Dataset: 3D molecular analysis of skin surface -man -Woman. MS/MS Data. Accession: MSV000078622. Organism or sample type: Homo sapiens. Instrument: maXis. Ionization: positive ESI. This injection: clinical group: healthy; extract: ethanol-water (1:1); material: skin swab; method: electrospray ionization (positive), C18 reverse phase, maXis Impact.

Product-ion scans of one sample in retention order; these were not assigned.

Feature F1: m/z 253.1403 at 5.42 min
112.0258[25] 137.0317[25] 153.1305[28] 162.9753[19] 181.1820[20] 192.0897[25] 195.0968[4] 196.1184[24] 198.1163[19] 206.9673[6] 211.0647[6] 227.0663[16] 228.1412[21] 251.0268[18] 251.1656[18] 253.1393[100]

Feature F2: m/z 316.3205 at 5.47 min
113.0540[11] 118.0235[10] 151.0050[9] 190.0262[12] 203.1171[9] 223.1575[7] 259.1258[10] 269.2931[10] 271.0629[9] 276.2881[9] 282.2916[10] 284.6909[11] 296.1956[13] 299.0557[9] 301.2140[20] 314.3224[15] 314.3458[23] 316.3204[100]

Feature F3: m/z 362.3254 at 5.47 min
107.0844[24] 149.0211[23] 149.0572[27] 165.0884[26] 178.1116[26] 204.1765[28] 217.1364[28] 223.0445[24] 254.2916[26] 305.0396[26] 312.1755[30] 314.1584[33] 316.6645[27] 320.1698[31] 325.2610[25] 325.9362[28] 360.1106[27] 362.3242[100]

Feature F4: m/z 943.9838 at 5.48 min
191.1004[24] 205.8692[21] 309.2042[22] 441.2912[25] 483.2763[26] 511.3100[22] 527.1552[24] 542.2731[25] 561.3142[22] 658.9323[22] 742.5913[28] 858.4658[24] 911.9001[27] 918.8430[23] 933.7986[25] 941.1354[22] 941.5663[27] 943.9860[100]

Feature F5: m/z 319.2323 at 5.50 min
91.0515[33] 112.1079[35] 145.0748[30] 160.8151[32] 189.1246[29] 211.0733[43] 245.2218[48] 257.0634[31] 261.1448[41] 272.1551[43] 274.0496[30] 274.2374[30] 300.2925[31] 301.2258[100] 302.2214[39] 303.2243[30] 317.1711[37] 317.2349[44]

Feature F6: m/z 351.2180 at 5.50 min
143.0871[40] 207.1304[43] 253.1376[46] 255.9891[57] 259.1321[35] 268.2685[40] 269.2179[42] 277.0726[34] 283.0880[33] 289.0596[35] 307.1358[50] 313.6753[55] 333.0966[46] 333.1402[46] 334.2600[66] 349.1859[40] 349.2374[100] 349.3527[37]

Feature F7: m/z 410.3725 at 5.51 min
105.0696[11] 119.0875[11] 156.1375[14] 168.8299[13] 179.1010[12] 205.1132[11] 208.2060[12] 279.2502[12] 282.2481[13] 321.1249[12] 339.3077[12] 345.0731[14] 350.3246[16] 357.2836[11] 364.7027[14] 368.6624[11] 393.3447[12] 410.3713[100]

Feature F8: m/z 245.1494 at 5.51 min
150.0844[3] 159.0357[21] 160.9591[18] 171.0355[13] 185.1225[13] 186.2236[24] 190.1689[21] 203.1880[18] 240.0960[20] 242.7276[14] 243.0974[24] 245.1530[100]

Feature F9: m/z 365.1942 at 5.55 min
125.0930[23] 183.1429[34] 188.0996[27] 207.1305[24] 211.0918[23] 249.1415[23] 264.2351[22] 272.1519[25] 275.1578[26] 297.1520[25] 300.1375[22] 301.0104[24] 304.1470[22] 304.2546[25] 336.1659[28] 351.2600[24] 363.2021[23] 365.1909[100]

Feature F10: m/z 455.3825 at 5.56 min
125.0151[18] 128.1027[21] 157.1688[16] 218.0377[16] 227.0603[19] 273.1543[15] 302.9715[15] 311.0197[16] 333.1730[15] 335.1814[15] 350.3072[100] 351.3069[46] 381.0312[21] 405.3023[15] 420.1120[16] 435.2415[18] 453.2836[15] 455.3839[82]

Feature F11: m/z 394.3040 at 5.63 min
93.0488[21] 110.0709[31] 125.0550[17] 128.0935[15] 149.0400[19] 156.0763[28] 197.1060[17] 199.1511[23] 200.0875[15] 304.2508[19] 311.1322[18] 312.1295[19] 323.1213[17] 337.1076[19] 375.2525[17] 377.2671[19] 391.1671[18] 394.3087[100]

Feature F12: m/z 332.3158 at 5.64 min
125.0951[45] 142.0509[49] 149.0615[43] 150.0672[58] 153.9120[46] 171.0821[49] 179.0582[70] 181.0826[43] 292.1298[44] 295.2301[37] 296.2965[41] 313.1782[33] 313.2768[36] 314.3046[78] 315.3056[36] 316.3065[35] 330.2944[48] 332.3147[100]

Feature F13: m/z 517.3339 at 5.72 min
105.1105[28] 125.0952[39] 184.0773[100] 211.0618[29] 219.0975[29] 227.1233[27] 245.8071[33] 246.2347[28] 263.2369[32] 284.9764[25] 337.2722[42] 353.0789[25] 357.2084[27] 358.3340[27] 435.7398[29] 454.8606[27] 498.4799[29] 515.7932[26]

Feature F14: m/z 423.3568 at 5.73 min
109.1021[26] 152.9802[24] 153.0343[26] 155.1045[22] 166.0435[26] 203.9716[27] 210.8853[29] 223.1365[21] 275.1940[28] 291.1273[22] 296.1337[22] 310.1566[22] 310.2513[24] 320.2929[100] 321.2986[69] 360.1935[27] 421.2454[33] 423.3513[46]

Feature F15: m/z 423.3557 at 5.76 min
111.0357[20] 123.0445[28] 186.1175[24] 193.1196[32] 207.0989[23] 249.1539[20] 313.1678[19] 320.2935[100] 321.1675[21] 321.3138[28] 322.3027[24] 330.9279[19] 353.2507[22] 367.0971[24] 371.1656[30] 387.2369[22] 388.2402[26] 421.2956[22]

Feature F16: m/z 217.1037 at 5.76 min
136.9547[14] 163.1048[14] 172.9879[16] 179.0184[2] 179.1356[8] 181.0506[8] 208.2375[13] 215.0614[14] 215.1349[8] 215.1728[9] 217.1035[100]

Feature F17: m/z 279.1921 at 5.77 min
105.1084[5] 165.1268[33] 223.0980[53] 236.0547[33] 238.0373[27] 238.1172[36] 243.1250[36] 247.1256[45] 258.1687[37] 259.1963[38] 277.1787[20] 279.1924[100]

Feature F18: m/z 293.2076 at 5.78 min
145.0988[33] 146.1002[28] 149.0232[29] 151.1119[70] 158.1159[28] 160.1042[29] 160.1324[100] 161.1423[44] 163.1151[27] 177.1275[30] 190.0755[44] 224.1432[37] 235.2054[32] 237.1507[29] 249.0912[35] 275.2047[39] 291.1988[28] 293.2079[82]

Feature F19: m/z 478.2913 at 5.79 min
201.1223[72] 216.8696[69] 219.1411[63] 224.8255[63] 279.1933[72] 337.2432[78] 337.2845[71] 349.0255[69] 350.1791[78] 358.2398[100] 388.1895[66] 391.2659[83] 402.2229[66] 432.2115[77] 434.2579[77] 475.2159[65] 476.2684[83] 476.3235[75]

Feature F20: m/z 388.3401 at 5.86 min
117.0718[27] 149.0183[38] 194.9967[25] 269.2482[30] 277.0097[22] 285.1747[20] 286.1805[25] 289.1544[21] 318.9352[22] 321.1641[21] 333.6671[21] 341.1909[23] 352.2827[20] 352.6862[21] 369.2778[22] 386.2234[20] 386.3252[30] 388.3432[100]

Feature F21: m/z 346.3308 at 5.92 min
153.1255[20] 158.0583[18] 209.0886[16] 244.1498[14] 251.1907[12] 267.1060[12] 272.1715[21] 284.0834[14] 286.0323[13] 289.1544[14] 298.3058[12] 299.1968[18] 299.6790[17] 306.1286[18] 310.3167[43] 328.3198[30] 344.3082[14] 346.3327[100]

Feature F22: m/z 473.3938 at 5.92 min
87.0382[5] 95.0835[5] 112.0742[5] 186.0199[5] 223.1455[5] 255.1682[5] 308.2957[7] 311.1916[5] 318.2176[5] 352.3207[100] 353.3215[22] 353.3743[5] 371.2156[5] 392.1482[5] 415.2684[5] 417.2083[5] 471.2990[11] 473.3926[12]

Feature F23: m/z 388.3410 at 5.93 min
139.1131[19] 149.0224[27] 193.1197[15] 196.0849[15] 200.0145[22] 231.1300[14] 251.0425[17] 258.2966[15] 269.2481[30] 270.2493[27] 297.1485[18] 321.0749[21] 325.1784[21] 330.2079[18] 336.9800[21] 345.7129[17] 348.1633[16] 388.3435[100]

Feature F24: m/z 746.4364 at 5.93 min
222.1210[24] 227.2030[42] 240.1203[23] 285.1242[26] 421.3562[23] 422.3445[27] 433.2091[24] 469.1137[23] 492.2076[32] 603.7028[29] 611.2718[25] 654.8820[29] 728.4764[24] 743.4224[79] 743.4688[34] 743.9595[25] 744.9045[33] 746.4337[100]

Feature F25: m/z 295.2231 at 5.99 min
107.0826[27] 157.1214[42] 160.1339[96] 162.1303[29] 167.8205[37] 181.1552[37] 184.9898[37] 211.9822[30] 237.1814[42] 255.2350[32] 257.1528[38] 259.1225[41] 262.2137[30] 273.1443[36] 293.1310[27] 293.1660[32] 293.2134[100] 295.2202[61]

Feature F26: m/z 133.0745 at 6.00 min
105.9528[17] 106.9735[6] 117.0611[15] 118.0537[13] 130.8224[14] 131.0570[11] 133.0744[100]

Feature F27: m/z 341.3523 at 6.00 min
104.1150[16] 106.0480[29] 160.9212[14] 162.1303[17] 222.1507[20] 228.0360[15] 235.0929[15] 267.9557[16] 277.2151[17] 284.2948[13] 285.2419[17] 289.2458[17] 294.0894[16] 296.1819[21] 296.2952[14] 298.2749[18] 339.2172[14] 341.3538[100]

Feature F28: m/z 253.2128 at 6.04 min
115.9547[51] 123.1152[48] 135.0770[49] 137.1366[58] 152.0561[57] 159.1135[54] 183.0837[39] 193.1833[46] 195.1024[30] 196.0738[48] 217.1986[53] 219.2101[41] 220.8622[20] 223.1248[40] 233.1314[34] 251.1183[44] 251.1624[48] 253.2163[100]

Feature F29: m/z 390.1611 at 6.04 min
121.0240[40] 149.0222[100] 150.0235[32] 176.0828[36] 223.1319[33] 224.1784[31] 225.1478[47] 241.1473[31] 269.2474[40] 305.1683[32] 349.1340[66] 350.1440[33] 367.1462[76] 368.1477[61] 369.1457[32] 369.7141[40] 385.1532[32] 388.2462[55]

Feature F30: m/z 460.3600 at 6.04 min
85.0462[18] 159.1160[16] 205.0961[18] 236.1445[28] 237.1477[17] 259.0966[16] 282.2783[14] 287.0229[15] 287.1241[15] 287.1983[22] 305.1266[15] 311.1777[21] 341.1911[16] 352.1297[15] 401.2655[15] 403.2054[16] 423.2917[18] 460.3608[100]

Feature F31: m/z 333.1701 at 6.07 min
81.0542[9] 91.0477[31] 119.1135[4] 167.1199[13] 171.1422[30] 204.1821[25] 236.0547[30] 249.1226[16] 251.1971[32] 253.2156[100] 254.1170[34] 271.1284[32] 315.1752[25] 315.2741[30] 331.0873[24] 331.1954[22] 331.2718[11]

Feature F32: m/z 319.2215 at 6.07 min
125.0551[19] 136.0618[14] 191.0151[9] 191.1499[24] 203.1340[11] 204.9792[11] 211.2063[16] 227.1262[2] 275.1578[13] 279.2036[25] 281.2692[17] 300.8860[12] 301.2132[15] 302.2132[13] 317.2143[11] 317.2845[15] 319.2261[100]

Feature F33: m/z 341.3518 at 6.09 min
129.0166[18] 138.0973[22] 158.9377[16] 163.0743[19] 229.2156[17] 258.1014[25] 281.2525[19] 288.2751[18] 293.1752[16] 296.3020[48] 297.2954[17] 298.7562[16] 310.6967[17] 323.2646[17] 331.6995[20] 339.1752[17] 339.2518[18] 341.3530[100]

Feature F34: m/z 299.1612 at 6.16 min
111.0776[14] 116.9706[11] 127.0774[11] 149.1324[12] 167.1533[12] 172.1120[14] 208.1858[10] 234.2295[12] 247.2412[12] 257.2418[19] 258.2527[26] 260.0940[11] 264.2285[11] 265.2453[13] 280.1354[14] 280.3019[12] 281.2495[12] 299.1612[100]

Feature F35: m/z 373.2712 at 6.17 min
122.0444[39] 201.0346[27] 223.1365[30] 236.9269[28] 257.0984[36] 289.1238[41] 291.1511[28] 311.2582[24] 341.7461[36] 351.1964[23] 353.2545[25] 354.2652[27] 354.6811[31] 356.2195[28] 370.6980[25] 371.1576[53] 371.2116[29] 373.2742[100]

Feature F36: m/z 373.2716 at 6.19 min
158.9378[21] 175.1069[25] 199.1288[27] 222.0619[29] 229.1433[21] 233.0888[28] 250.9542[20] 265.1449[19] 268.2623[28] 303.7791[23] 310.3066[23] 319.1022[19] 321.1961[19] 333.1472[25] 337.1590[23] 354.2833[21] 358.7748[21] 373.2734[100]

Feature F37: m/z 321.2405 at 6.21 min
121.1006[51] 161.0600[45] 170.0815[41] 177.0480[36] 195.1301[57] 232.1690[59] 241.1085[6] 319.1520[39] 319.2254[100] 321.2427[82]

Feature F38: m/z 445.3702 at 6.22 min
125.0974[55] 137.1412[66] 142.0842[62] 179.1409[56] 233.1526[60] 249.1445[82] 307.1009[88] 312.1965[58] 323.2325[58] 329.2104[62] 342.3315[53] 407.6937[59] 424.1888[58] 429.2868[53] 443.2415[96] 443.2781[59] 443.3279[55] 445.3702[100]

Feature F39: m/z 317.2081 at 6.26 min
105.0309[28] 106.0082[27] 123.1087[32] 166.9760[26] 189.1219[4] 191.1809[35] 209.1866[31] 221.2440[31] 229.0591[25] 261.1450[27] 265.1419[31] 269.1626[24] 271.1942[26] 283.2188[23] 301.1694[24] 315.0650[32] 315.2259[17] 317.2076[100]

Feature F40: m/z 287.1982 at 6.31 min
103.0758[42] 140.0796[66] 144.0986[54] 149.1277[43] 160.1194[42] 205.0990[51] 205.1475[51] 211.2045[42] 212.2084[52] 230.1327[65] 241.1210[49] 245.0775[60] 251.2003[48] 257.2422[43] 268.3012[43] 285.0572[46] 285.1815[53] 287.2013[100]

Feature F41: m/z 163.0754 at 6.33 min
85.9369[9] 105.0317[29] 106.0306[12] 120.0756[11] 122.0883[15] 131.0570[11] 146.0836[10] 146.1051[10] 161.1056[20] 163.0733[100]

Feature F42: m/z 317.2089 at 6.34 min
86.0643[19] 133.1065[8] 150.0649[18] 163.1380[15] 191.1830[18] 249.0599[20] 264.2384[14] 266.1798[25] 299.1831[8] 315.1081[13] 315.2209[47] 315.2707[22] 315.2990[16] 315.3414[20] 317.2105[100]

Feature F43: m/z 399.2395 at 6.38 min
89.8929[3] 110.0334[3] 133.0842[10] 136.8336[3] 151.0956[28] 152.0982[3] 166.0435[3] 233.0583[4] 319.2849[100] 320.2875[21] 397.1534[3] 397.3097[3]

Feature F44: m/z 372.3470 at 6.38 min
98.9828[15] 170.0607[15] 175.9928[17] 187.7775[15] 198.0965[19] 263.0393[12] 270.0904[16] 275.8778[13] 283.2657[59] 292.8958[13] 294.3623[17] 299.2242[15] 319.3190[16] 353.2432[13] 355.1910[20] 356.3210[13] 370.3379[15] 372.3460[100]

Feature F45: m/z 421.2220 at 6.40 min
215.1407[9] 227.1921[10] 263.2620[8] 279.1502[12] 323.1858[8] 339.1630[10] 341.2680[100] 342.2712[25] 351.2000[8] 355.1385[10] 359.8838[9] 375.2180[8] 375.8428[7] 386.2271[8] 401.3051[8] 405.2819[9] 405.3340[9] 421.2266[15]

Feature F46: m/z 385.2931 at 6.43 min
130.0518[70] 171.1067[95] 177.1567[91] 185.8490[67] 195.1385[96] 197.0113[88] 217.1159[91] 242.1667[86] 245.1460[68] 246.0724[75] 261.8916[70] 267.2330[81] 285.2722[100] 301.2453[65] 311.3252[79] 343.3267[67] 364.1823[100] 369.2780[96]

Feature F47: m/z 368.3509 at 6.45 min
86.0846[11] 106.0471[11] 156.1624[16] 201.0320[10] 227.1353[14] 239.1349[11] 285.1378[12] 315.2954[11] 323.2327[11] 324.3246[12] 327.1951[19] 333.1367[16] 339.2015[11] 351.2638[11] 351.3272[11] 357.1107[13] 366.1439[25] 368.3510[100]

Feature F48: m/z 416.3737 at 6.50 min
160.0865[12] 195.1050[14] 199.1147[12] 218.1022[12] 239.1408[12] 264.0991[12] 282.1544[14] 293.1616[12] 297.2780[48] 319.1591[13] 333.1418[20] 335.1387[12] 356.0280[13] 366.7998[15] 396.2682[13] 414.2641[13] 414.3566[21] 416.3746[100]

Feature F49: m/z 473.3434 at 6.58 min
124.0754[44] 161.0978[62] 177.1120[45] 184.1002[42] 186.1202[38] 190.1193[51] 211.1483[50] 219.1292[35] 288.2040[50] 313.0973[45] 367.0246[40] 373.2121[38] 387.1233[49] 415.1901[39] 425.3330[44] 471.2959[53] 471.3119[37] 473.3435[100]

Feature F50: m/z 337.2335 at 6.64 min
186.8432[32] 196.0876[25] 203.0007[38] 207.0502[26] 215.1787[27] 221.1254[44] 223.0562[26] 231.0633[41] 240.2377[38] 249.1790[24] 250.1823[37] 290.6792[37] 291.1952[38] 294.2428[30] 296.7060[23] 335.1811[32] 335.2144[33] 337.2328[100]

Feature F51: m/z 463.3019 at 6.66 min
127.0370[5] 128.0394[6] 144.0815[7] 155.0970[6] 160.0788[7] 166.0819[6] 171.0639[5] 183.0995[7] 193.1250[5] 208.1196[5] 216.9514[6] 232.1263[6] 295.1958[5] 321.0710[5] 377.2367[6] 399.0712[6] 405.7425[7] 463.3011[100]

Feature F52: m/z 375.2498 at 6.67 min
125.1284[9] 133.0902[12] 205.0929[14] 265.2062[9] 270.2734[9] 293.1818[14] 294.2221[9] 301.2828[9] 302.0502[8] 304.2021[9] 315.1960[12] 318.2030[10] 320.1765[14] 337.1221[13] 342.2060[10] 373.2086[27] 373.2618[8] 375.2500[100]

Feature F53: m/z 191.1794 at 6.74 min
91.0514[87] 95.0931[100] 98.9689[72] 136.1197[72] 185.0464[54] 189.1271[100]

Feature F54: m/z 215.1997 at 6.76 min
103.0737[13] 111.1196[24] 172.0964[9] 179.1862[16] 183.0970[16] 208.0652[20] 209.0972[24] 213.1660[14] 215.1993[100]

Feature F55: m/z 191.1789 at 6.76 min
108.0838[45] 147.0930[9] 167.8952[43] 191.1765[100]

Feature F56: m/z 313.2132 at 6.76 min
145.1107[12] 151.9554[13] 161.0920[19] 161.1307[21] 167.0353[18] 167.1379[16] 231.1965[18] 254.8503[12] 269.0905[23] 269.1624[20] 271.1578[13] 281.7099[19] 283.1616[15] 289.1137[16] 301.1726[13] 311.1599[13] 311.2969[11] 313.2145[100]

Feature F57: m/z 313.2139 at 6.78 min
98.9868[14] 105.0635[11] 151.1151[11] 154.0332[9] 161.0979[11] 188.9631[11] 243.9414[11] 246.9347[10] 253.1375[12] 260.2450[9] 271.1644[9] 279.1769[11] 279.2334[11] 293.2400[11] 311.2050[10] 311.2645[11] 311.3496[11] 313.2134[100]

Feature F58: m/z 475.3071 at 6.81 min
138.8950[13] 163.1099[11] 241.1673[10] 243.1556[12] 287.1610[20] 302.1855[15] 317.1782[12] 318.1537[11] 344.6590[10] 373.7161[10] 385.2539[12] 415.2065[13] 419.2434[11] 442.3076[11] 464.3048[10] 464.8087[11] 473.3428[44] 475.3047[100]

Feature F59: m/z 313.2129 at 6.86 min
134.1647[10] 135.1185[12] 135.8668[12] 136.0872[4] 179.8447[11] 188.1048[10] 198.8872[3] 218.2020[12] 245.2299[11] 257.1844[14] 271.1609[8] 289.1642[9] 293.2432[9] 311.1773[7] 311.2516[24] 311.3002[13] 313.2134[100]

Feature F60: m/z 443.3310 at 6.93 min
98.1174[7] 123.0757[6] 135.1000[6] 164.8531[6] 175.0726[6] 188.1022[7] 197.0698[6] 221.1401[7] 232.1225[9] 309.2744[6] 371.9021[6] 385.1778[6] 405.2739[6] 420.2218[6] 427.3448[7] 440.3757[6] 441.2586[11] 443.3344[100]

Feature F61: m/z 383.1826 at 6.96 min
125.0573[13] 128.1116[14] 134.0979[14] 141.0021[13] 246.1472[16] 255.2064[15] 276.8805[14] 293.1106[12] 317.1640[12] 322.2600[12] 325.2071[13] 347.2718[16] 350.3429[16] 367.1735[12] 381.1592[12] 381.2991[18] 381.3355[22] 383.1817[100]

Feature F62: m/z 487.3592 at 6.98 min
144.0720[5] 153.0565[5] 158.9653[5] 167.0993[5] 210.1114[5] 221.1385[7] 233.0796[5] 234.0986[4] 239.8277[5] 255.2444[5] 330.9279[4] 340.2540[5] 342.2504[6] 351.2526[8] 483.5823[5] 484.9619[6] 485.2772[5] 487.3616[100]

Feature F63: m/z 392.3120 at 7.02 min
121.0217[9] 133.8997[9] 149.0245[19] 150.9976[8] 217.0775[11] 303.1791[8] 306.1144[9] 308.1898[8] 309.1304[11] 327.2127[11] 331.2283[9] 352.1219[10] 358.2056[14] 374.2971[9] 375.2796[12] 377.3355[11] 390.1680[13] 392.3131[100]

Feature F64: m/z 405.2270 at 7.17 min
110.0668[7] 116.0725[7] 232.1264[8] 273.1672[9] 282.7430[7] 325.1639[8] 325.2177[7] 325.2726[100] 326.2724[14] 327.2830[11] 358.6992[9] 358.7332[11] 362.7893[10] 371.2691[8] 374.7670[9] 378.3394[8] 386.3836[7] 405.2238[13]

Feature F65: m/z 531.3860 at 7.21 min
75.0451[4] 146.0917[6] 168.1042[5] 188.1049[5] 246.9253[6] 302.6976[4] 305.2240[5] 321.2281[4] 323.2002[4] 329.1959[4] 371.2593[4] 455.3146[7] 493.3030[4] 528.7999[4] 529.3060[7] 529.3487[13] 529.4974[5] 531.3849[100]

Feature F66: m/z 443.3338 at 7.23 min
82.9520[2] 130.9771[2] 136.1267[4] 181.0800[3] 189.1353[3] 211.2032[2] 217.1596[2] 225.1596[2] 255.9284[3] 304.0564[2] 306.2780[2] 311.2933[5] 323.2429[2] 337.2208[2] 387.1153[2] 393.2403[4] 415.2062[2] 443.3346[100]

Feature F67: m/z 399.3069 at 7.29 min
95.0913[13] 119.0875[13] 158.0783[13] 189.1738[10] 199.0839[14] 206.9902[10] 209.1865[12] 211.2352[10] 225.1151[12] 243.2146[19] 283.2555[12] 299.2726[10] 311.2994[17] 363.3129[14] 381.3148[11] 383.3228[11] 397.2694[45] 399.3068[100]

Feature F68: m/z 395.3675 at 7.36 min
122.0552[13] 128.0327[19] 145.0986[25] 149.0218[13] 157.1013[19] 159.1193[14] 173.1351[18] 187.1425[20] 194.1221[14] 240.1112[15] 241.2011[17] 265.0961[15] 266.0745[15] 302.1749[14] 352.2286[14] 380.3965[14] 393.2863[17] 395.3684[100]

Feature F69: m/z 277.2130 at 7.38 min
153.0885[3] 193.9779[6] 195.1216[12] 236.1646[11] 275.1081[8] 277.2155[100]

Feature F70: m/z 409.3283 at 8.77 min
97.0713[10] 129.9835[8] 164.1867[8] 183.0887[8] 196.0233[7] 202.9778[7] 216.2688[7] 226.9819[7] 270.9774[7] 281.1187[11] 282.0939[8] 293.1681[8] 315.8040[8] 320.9496[10] 384.7887[8] 386.7550[7] 402.7133[9] 409.3299[100]

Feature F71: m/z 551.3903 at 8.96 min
104.9533[5] 125.0973[4] 223.0889[4] 263.2383[4] 280.2627[8] 313.2241[4] 314.2712[5] 358.2734[4] 429.0723[4] 444.2097[5] 548.0168[6] 548.2958[4] 548.3417[8] 549.0336[4] 549.3355[5] 549.3816[6] 549.6995[4] 551.3922[100]

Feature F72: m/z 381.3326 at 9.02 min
199.1371[11] 243.9382[15] 246.0378[6] 268.9631[14] 305.2341[10] 314.9863[13] 317.2099[5] 332.1599[22] 339.1791[10] 359.7214[16] 368.4558[6] 379.0172[12] 379.1954[11] 379.3233[18] 381.3311[100]

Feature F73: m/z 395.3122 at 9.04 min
109.1003[10] 159.1234[10] 217.1010[11] 217.1860[10] 270.9754[15] 326.1299[5] 326.2917[5] 328.2287[4] 330.0666[4] 337.1405[9] 353.2169[11] 355.2997[18] 393.2136[24] 395.3133[100]

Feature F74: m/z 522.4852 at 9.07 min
122.0925[65] 151.1516[65] 158.0757[70] 206.9870[83] 242.2500[77] 264.2409[70] 266.2516[65] 267.2944[62] 280.2647[70] 298.2746[71] 301.1965[100] 313.1887[61] 351.1626[64] 393.1771[70] 411.9076[70] 445.2336[67] 509.8523[79] 520.3315[76]
